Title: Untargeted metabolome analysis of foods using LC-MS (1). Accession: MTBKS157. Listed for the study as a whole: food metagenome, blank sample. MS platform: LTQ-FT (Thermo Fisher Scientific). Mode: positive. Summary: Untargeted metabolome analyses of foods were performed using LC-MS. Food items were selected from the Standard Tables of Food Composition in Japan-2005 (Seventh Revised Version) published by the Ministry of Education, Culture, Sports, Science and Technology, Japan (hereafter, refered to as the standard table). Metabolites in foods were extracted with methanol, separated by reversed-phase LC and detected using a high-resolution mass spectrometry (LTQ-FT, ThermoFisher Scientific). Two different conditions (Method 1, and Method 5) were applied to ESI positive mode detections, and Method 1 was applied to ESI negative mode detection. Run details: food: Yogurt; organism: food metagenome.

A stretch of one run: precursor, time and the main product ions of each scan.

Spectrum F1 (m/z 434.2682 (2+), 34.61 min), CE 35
Intense (above 25% of base peak) | 244.189 624.444
Moderate (5-25%) | 329.224 369.295 393.385 410.391 428.425 652.371
Faint (below 5%) | 216.219

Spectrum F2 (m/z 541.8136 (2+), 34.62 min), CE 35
Intense (above 25% of base peak) | 244.137 643.428 839.545 840.579
Moderate (5-25%) | 440.300 533.035 644.472 841.564 867.605
Faint (below 5%) | 245.189

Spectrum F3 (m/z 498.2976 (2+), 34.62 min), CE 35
Intense (above 25% of base peak) | 244.141 489.444 735.531 752.517
Moderate (5-25%) | 440.337 539.361 556.357 734.720 753.518
Faint (below 5%) | 736.629

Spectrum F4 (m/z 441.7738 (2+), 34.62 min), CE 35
Intense (above 25% of base peak) | 432.947
Moderate (5-25%) | 246.189 375.703 424.534 620.566 626.415 637.484 732.903 733.556 750.581

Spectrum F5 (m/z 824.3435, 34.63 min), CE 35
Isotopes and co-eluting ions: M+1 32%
Intense (above 25% of base peak) | 466.283 564.242 579.382 726.383
Moderate (5-25%) | 465.280 536.272 562.348 586.390 677.381 708.456

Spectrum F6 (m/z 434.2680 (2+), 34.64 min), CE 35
Intense (above 25% of base peak) | 244.137 624.468
Moderate (5-25%) | 329.249 410.349 428.464 625.468 652.312
Faint (below 5%) | 369.404 553.394

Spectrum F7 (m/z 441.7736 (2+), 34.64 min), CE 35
Intense (above 25% of base peak) | 432.886 750.577
Moderate (5-25%) | 246.078 375.750 619.725 620.469 626.512 637.486 733.487
Faint (below 5%) | 424.346

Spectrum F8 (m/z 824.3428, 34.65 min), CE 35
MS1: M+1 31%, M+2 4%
Intense (above 25% of base peak) | 466.356 564.119 579.329 677.235 726.400
Moderate (5-25%) | 438.284 465.083 536.188 562.237 586.404

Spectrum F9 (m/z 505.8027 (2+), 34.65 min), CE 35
Intense (above 25% of base peak) | 497.070
Moderate (5-25%) | 430.722 439.945 488.596 748.486 861.571 862.505
Faint (below 5%) | 431.478 635.379 749.502

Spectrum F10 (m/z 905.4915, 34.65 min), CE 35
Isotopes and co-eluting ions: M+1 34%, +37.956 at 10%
Intense (above 25% of base peak) | 752.315 770.370 771.390 788.385 789.514
Moderate (5-25%) | 699.355 717.380 753.366 869.418 887.374

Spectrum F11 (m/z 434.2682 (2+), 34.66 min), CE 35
Intense (above 25% of base peak) | 244.201 624.431
Moderate (5-25%) | 329.313 369.299 410.365 428.456 652.438
Faint (below 5%) | 216.213 393.337

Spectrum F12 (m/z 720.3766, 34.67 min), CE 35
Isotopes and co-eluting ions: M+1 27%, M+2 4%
Intense (above 25% of base peak) | 537.254 555.319 573.354
Moderate (5-25%) | 424.259 442.289 460.304 519.233 532.287 684.419 702.388

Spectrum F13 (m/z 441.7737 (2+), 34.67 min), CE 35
Intense (above 25% of base peak) | 432.939
Moderate (5-25%) | 424.420 620.413 637.498 733.520 750.533
Faint (below 5%) | 246.144 366.935 375.777 626.411

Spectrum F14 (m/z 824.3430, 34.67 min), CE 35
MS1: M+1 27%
Intense (above 25% of base peak) | 466.362 564.215 579.294 726.393
Moderate (5-25%) | 465.136 536.177 562.281 586.420 677.284 708.492

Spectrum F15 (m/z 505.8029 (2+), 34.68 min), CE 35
Intense (above 25% of base peak) | 497.048
Moderate (5-25%) | 430.989 439.992 748.469 861.516 862.539
Faint (below 5%) | 488.616 749.509

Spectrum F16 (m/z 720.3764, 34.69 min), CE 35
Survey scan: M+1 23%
Intense (above 25% of base peak) | 537.268 555.374 573.246 702.383
Moderate (5-25%) | 424.163 442.138 460.335 519.259 532.391 684.341

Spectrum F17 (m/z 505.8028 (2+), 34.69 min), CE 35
Intense (above 25% of base peak) | 497.052
Moderate (5-25%) | 431.068 439.970 748.546 861.549
Faint (below 5%) | 488.689 635.398 749.563 765.575 862.670

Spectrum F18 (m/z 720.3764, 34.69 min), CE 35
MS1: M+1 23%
Intense (above 25% of base peak) | 537.231 555.278 573.286
Moderate (5-25%) | 442.214 460.228 519.247 538.334 556.392 574.273 702.350

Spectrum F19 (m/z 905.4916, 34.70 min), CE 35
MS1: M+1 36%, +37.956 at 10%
Intense (above 25% of base peak) | 752.346 770.367 788.390
Moderate (5-25%) | 699.372 717.422 734.375 771.478 789.377 869.400 887.462

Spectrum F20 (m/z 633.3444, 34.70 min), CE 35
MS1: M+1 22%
Intense (above 25% of base peak) | 450.218 468.258 469.285 486.293
Moderate (5-25%) | 373.205 433.249 451.220 487.274 597.336 615.413

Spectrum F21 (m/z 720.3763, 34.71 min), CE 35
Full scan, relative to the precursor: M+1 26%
Intense (above 25% of base peak) | 537.280 555.254 573.358
Moderate (5-25%) | 424.196 442.259 460.248 519.230 532.371 684.403 702.347

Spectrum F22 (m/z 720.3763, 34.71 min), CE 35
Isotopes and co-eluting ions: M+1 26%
Intense (above 25% of base peak) | 537.271 555.304 573.298
Moderate (5-25%) | 442.207 460.207 519.310 538.370 556.328 574.303 702.348

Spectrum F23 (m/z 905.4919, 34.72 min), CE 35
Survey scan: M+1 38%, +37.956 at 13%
Intense (above 25% of base peak) | 752.367 770.419 788.415
Moderate (5-25%) | 699.335 717.367 753.383 771.372 789.447 869.392 887.480

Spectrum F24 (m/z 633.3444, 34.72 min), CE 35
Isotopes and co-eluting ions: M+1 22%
Intense (above 25% of base peak) | 450.172 451.288 468.203 469.196 486.194 487.331 616.354
Moderate (5-25%) | 373.161 433.205 434.263

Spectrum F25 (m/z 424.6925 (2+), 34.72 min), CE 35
Intense (above 25% of base peak) | 415.836 586.368
Moderate (5-25%) | 235.171 262.976 485.284
Faint (below 5%) | 364.174

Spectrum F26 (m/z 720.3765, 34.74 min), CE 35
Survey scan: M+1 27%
Intense (above 25% of base peak) | 537.219 555.311 573.292
Moderate (5-25%) | 442.171 460.257 519.270 538.250 556.321 574.320 702.369

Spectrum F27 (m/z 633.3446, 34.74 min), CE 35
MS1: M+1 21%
Intense (above 25% of base peak) | 450.232 451.215 468.254 469.234 486.205 487.350
Moderate (5-25%) | 373.202 433.232 615.361 616.436

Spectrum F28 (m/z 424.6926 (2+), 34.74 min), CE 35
Intense (above 25% of base peak) | 415.795 586.370
Moderate (5-25%) | 235.164 263.048
Faint (below 5%) | 406.762 485.293

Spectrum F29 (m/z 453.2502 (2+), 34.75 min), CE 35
Intense (above 25% of base peak) | 377.236 428.200 435.266 478.217 529.368 788.356
Moderate (5-25%) | 394.699 444.294 717.377 770.510

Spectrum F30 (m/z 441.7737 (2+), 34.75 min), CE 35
Intense (above 25% of base peak) | 433.031
Moderate (5-25%) | 375.877 434.015 620.490 626.462 637.426 733.370 734.514 750.527 751.531

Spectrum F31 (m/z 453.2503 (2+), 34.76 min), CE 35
Intense (above 25% of base peak) | 377.277 428.292 435.386 444.247 478.270 529.348 788.362
Moderate (5-25%) | 385.778 394.664 770.368

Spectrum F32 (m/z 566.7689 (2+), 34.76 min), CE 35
Intense (above 25% of base peak) | 545.145 588.404 751.479 898.506
Moderate (5-25%) | 235.064 337.208 382.133 449.858 517.193 899.572

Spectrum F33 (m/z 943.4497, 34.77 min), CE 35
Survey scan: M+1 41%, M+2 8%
Intense (above 25% of base peak) | 844.502 899.516 925.576
Moderate (5-25%) | 800.440 826.514 855.566 881.607
Faint (below 5%) | 755.571 798.555 900.586

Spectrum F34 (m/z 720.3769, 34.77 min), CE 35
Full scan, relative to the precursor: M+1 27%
Intense (above 25% of base peak) | 538.286 556.324 557.297 573.432 574.309
Moderate (5-25%) | 537.388 539.335 555.332 575.243 703.367

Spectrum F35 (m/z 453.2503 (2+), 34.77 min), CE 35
Intense (above 25% of base peak) | 377.183 428.232 435.482 444.194 478.242 529.255 788.399
Moderate (5-25%) | 394.739 530.242 789.513

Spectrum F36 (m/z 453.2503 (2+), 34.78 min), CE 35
Intense (above 25% of base peak) | 377.253 428.265 435.348 444.247 478.343 529.328 788.369
Moderate (5-25%) | 385.661 394.648 770.356

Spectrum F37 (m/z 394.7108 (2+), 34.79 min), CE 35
Intense (above 25% of base peak) | 385.721 528.434 657.489
Moderate (5-25%) | 243.108 261.167 371.716 376.703
Faint (below 5%) | 132.042

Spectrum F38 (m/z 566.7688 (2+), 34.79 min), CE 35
Intense (above 25% of base peak) | 545.185 588.393 751.466 898.544
Moderate (5-25%) | 337.130 382.069 517.229 558.040 589.485 899.509

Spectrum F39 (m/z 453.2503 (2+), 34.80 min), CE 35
Intense (above 25% of base peak) | 377.170 428.157 444.359 478.246 529.258 788.383
Moderate (5-25%) | 435.282 530.372 770.412 789.389

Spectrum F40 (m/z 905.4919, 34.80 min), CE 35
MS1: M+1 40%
Intense (above 25% of base peak) | 753.346 754.380 771.399 772.499 788.681 789.459 790.497 870.363
Moderate (5-25%) | 718.433 871.537

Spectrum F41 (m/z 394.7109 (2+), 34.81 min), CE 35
Intense (above 25% of base peak) | 385.769 657.398
Moderate (5-25%) | 243.121 261.126 371.879 376.790 528.365
Faint (below 5%) | 132.062

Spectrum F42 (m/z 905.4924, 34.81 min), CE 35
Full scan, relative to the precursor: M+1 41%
Intense (above 25% of base peak) | 753.394 754.389 771.403 772.410 789.363 790.381 870.440
Moderate (5-25%) | 700.419 788.334 888.382

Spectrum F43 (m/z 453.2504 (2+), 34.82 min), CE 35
Intense (above 25% of base peak) | 377.149 428.163 444.294 478.277 529.251 788.373
Moderate (5-25%) | 435.270 530.284 770.358 789.371

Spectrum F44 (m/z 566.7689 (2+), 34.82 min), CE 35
Intense (above 25% of base peak) | 545.171 588.391 751.461 898.470
Moderate (5-25%) | 235.072 337.173 382.070 449.968 517.173 589.393

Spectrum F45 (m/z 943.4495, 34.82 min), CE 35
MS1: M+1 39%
Intense (above 25% of base peak) | 844.465 899.546 925.582
Moderate (5-25%) | 800.450 826.475 855.462 881.493
Faint (below 5%) | 798.467 900.649 926.570

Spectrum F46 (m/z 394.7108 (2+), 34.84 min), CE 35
Intense (above 25% of base peak) | 385.728 528.381 657.428
Moderate (5-25%) | 131.985 261.135 371.712 376.784
Faint (below 5%) | 243.186

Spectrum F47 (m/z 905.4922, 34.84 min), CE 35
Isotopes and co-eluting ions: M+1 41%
Intense (above 25% of base peak) | 753.357 754.452 771.415 772.383 788.585 789.451 790.394
Moderate (5-25%) | 752.524 870.429 871.583

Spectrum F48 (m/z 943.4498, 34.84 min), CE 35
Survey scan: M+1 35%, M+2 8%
Intense (above 25% of base peak) | 844.502 899.522 925.503
Moderate (5-25%) | 798.650 800.551 826.543 855.519 881.620
Faint (below 5%) | 913.684 926.467

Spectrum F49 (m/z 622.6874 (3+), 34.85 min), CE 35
Intense (above 25% of base peak) | 682.028 812.248
Moderate (5-25%) | 244.119 504.336 514.400 515.016 682.676 839.536

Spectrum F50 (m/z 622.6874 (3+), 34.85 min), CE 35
Intense (above 25% of base peak) | 514.557 682.192 812.265
Moderate (5-25%) | 244.122 504.273 813.134 839.552
Faint (below 5%) | 574.139 1027.645

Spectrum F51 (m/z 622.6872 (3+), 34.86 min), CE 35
Intense (above 25% of base peak) | 682.147 812.197
Moderate (5-25%) | 244.199 504.380 514.390 839.503

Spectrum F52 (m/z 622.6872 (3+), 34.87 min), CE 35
Intense (above 25% of base peak) | 682.026 812.274
Moderate (5-25%) | 244.167 504.265 514.572 682.703 813.160 839.584

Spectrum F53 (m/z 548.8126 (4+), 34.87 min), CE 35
Intense (above 25% of base peak) | 522.208 526.690 664.266 701.981
Moderate (5-25%) | 498.533 515.363 519.709 658.364 1931.557 1969.338

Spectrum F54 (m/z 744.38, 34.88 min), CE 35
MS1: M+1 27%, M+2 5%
Intense (above 25% of base peak) | 484.250 586.403 597.305
Moderate (5-25%) | 326.252 466.287 579.402 666.275 702.777 721.519 726.325

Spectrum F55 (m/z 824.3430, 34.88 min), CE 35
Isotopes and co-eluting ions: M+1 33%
Intense (above 25% of base peak) | 466.299 564.194 579.337 677.245 726.422 727.428
Moderate (5-25%) | 536.217 565.247 580.407 586.363

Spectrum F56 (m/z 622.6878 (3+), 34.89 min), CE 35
Intense (above 25% of base peak) | 682.163 812.197
Moderate (5-25%) | 244.189 504.245 514.510 839.528
Faint (below 5%) | 1868.480

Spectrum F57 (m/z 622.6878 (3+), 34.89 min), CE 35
Intense (above 25% of base peak) | 682.064 812.390
Moderate (5-25%) | 244.139 504.285 514.552 682.774 839.514
Faint (below 5%) | 840.545

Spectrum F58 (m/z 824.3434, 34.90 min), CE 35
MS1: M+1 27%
Intense (above 25% of base peak) | 466.269 564.208 579.298 580.424 677.249 726.383 727.392
Moderate (5-25%) | 536.177 565.187 586.382

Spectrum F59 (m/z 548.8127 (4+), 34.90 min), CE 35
Intense (above 25% of base peak) | 526.658 664.252 702.009 1973.959
Moderate (5-25%) | 519.810 522.262 1977.597 1978.896 1991.497 1993.503

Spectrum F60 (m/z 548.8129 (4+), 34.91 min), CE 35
Intense (above 25% of base peak) | 522.114 526.635 664.144 701.878 1974.043
Moderate (5-25%) | 519.716 658.266 1954.297 1979.520 1990.590
